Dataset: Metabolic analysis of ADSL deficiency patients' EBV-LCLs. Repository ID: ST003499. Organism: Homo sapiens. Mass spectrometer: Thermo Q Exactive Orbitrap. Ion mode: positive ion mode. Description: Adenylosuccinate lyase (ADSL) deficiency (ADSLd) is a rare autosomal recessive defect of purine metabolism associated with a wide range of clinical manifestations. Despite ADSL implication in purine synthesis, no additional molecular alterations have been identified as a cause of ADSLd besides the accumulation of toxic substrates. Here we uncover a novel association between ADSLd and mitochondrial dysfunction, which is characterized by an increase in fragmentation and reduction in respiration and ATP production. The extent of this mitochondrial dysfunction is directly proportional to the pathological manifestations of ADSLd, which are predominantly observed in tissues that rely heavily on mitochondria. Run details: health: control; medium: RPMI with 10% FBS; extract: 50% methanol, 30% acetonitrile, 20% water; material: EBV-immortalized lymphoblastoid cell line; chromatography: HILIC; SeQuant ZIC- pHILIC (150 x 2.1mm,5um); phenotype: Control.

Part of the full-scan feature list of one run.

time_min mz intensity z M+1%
6.36 277.949 1.3e5 - -
6.38 512.416 1.6e5 - -
6.40 116.054 5.6e5 - -
6.42 116.106 1.1e6 - -
6.42 160.097 4.2e5 - -
6.42 116.095 2.2e5 - -
6.44 292.035 2.4e5 - -
6.44 108.081 2.2e5 - -
6.46 442.071 5.9e5 - -
6.46 444.068 4.9e5 - -
6.46 80.948 3.8e5 - -
6.46 236.073 2.0e5 - -
6.46 446.065 1.9e5 - -
6.46 275.097 1.7e5 - -
6.48 81.045 9.6e5 - -
6.48 253.116 5.8e5 - -
6.48 192.074 4.5e5 - -
6.48 311.074 2.5e5 - -
6.50 86.096 6.6e5 - -
6.50 297.080 1.9e5 - -
6.50 116.375 1.6e5 - -
6.50 91.979 9.3e4 - -
6.52 498.280 4.1e5 - -
6.52 139.018 2.3e5 - -
6.52 476.307 1.2e5 - -
6.54 354.202 8.4e5 1 17
6.54 333.056 2.9e5 - -
6.56 71.069 5.1e5 - -
6.56 156.102 4.2e5 - -
6.56 205.143 2.9e5 - -
6.56 119.078 2.8e5 - -
6.56 149.117 1.1e5 - -
6.56 201.061 1.0e5 - -
6.56 407.099 8.7e4 - -
6.58 309.148 8.4e5 - -
6.58 116.099 3.4e5 - -
6.58 98.060 2.4e5 - -
6.58 115.768 2.3e5 - -
6.63 198.089 2.5e5 - -
6.65 84.064 4.7e5 - -
6.65 212.106 3.0e5 - -
6.65 370.164 2.4e5 - -
6.65 98.984 1.9e5 - -
6.67 90.091 9.4e5 - -
6.69 194.048 1.0e6 - -
6.69 214.099 4.3e5 - -
6.69 212.085 3.1e5 - -
6.69 253.970 1.9e5 - -
6.69 196.012 8.1e4 - -
6.71 306.181 1.7e5 - -
6.71 277.949 1.7e5 - -
6.71 428.239 9.7e4 - -
6.73 292.036 2.8e5 - -
6.73 139.018 1.7e5 - -
6.73 255.967 1.3e5 - -
6.73 306.081 1.2e5 - -
6.75 212.080 9.1e4 - -
6.77 720.019 3.1e5 - -
6.79 660.063 1.8e5 - -
6.79 722.016 1.8e5 - -
6.79 220.182 1.0e5 - -
6.79 724.012 9.5e4 - -
6.79 273.134 9.4e4 - -
6.79 389.057 9.1e4 - -
6.79 723.051 8.6e4 - -
6.82 499.057 4.6e5 - -
6.82 446.054 4.1e5 - -
6.82 501.054 3.5e5 - -
6.82 718.021 3.2e5 - -
6.82 716.024 3.0e5 - -
6.82 393.051 1.6e5 - -
6.82 222.097 1.4e5 - -
6.82 212.128 1.4e5 - -
6.82 116.087 1.3e5 - -
6.84 721.054 2.7e5 - -
6.84 148.087 2.3e5 - -
6.84 605.063 1.7e5 - -
6.84 391.053 1.5e5 - -
6.84 607.060 1.3e5 - -
6.84 658.066 1.2e5 - -
6.84 84.057 9.6e4 - -
6.84 287.044 9.6e4 - -
6.86 338.050 4.3e5 - -
6.86 707.075 3.8e5 - -
6.86 503.051 2.0e5 - -
6.86 98.984 2.0e5 - -
6.86 554.057 1.8e5 - -
6.86 342.044 1.7e5 - -
6.86 285.047 1.4e5 - -
6.86 495.063 1.2e5 - -
6.86 212.081 1.1e5 - -
6.86 551.062 8.4e4 - -
6.88 340.047 3.6e5 - -
6.88 255.101 3.6e5 - -
6.88 284.099 3.2e5 - -
6.88 212.087 2.8e5 - -
6.88 336.053 2.7e5 - -
6.88 448.051 2.6e5 - -
6.88 552.060 2.0e5 - -
6.88 716.060 1.8e5 - -
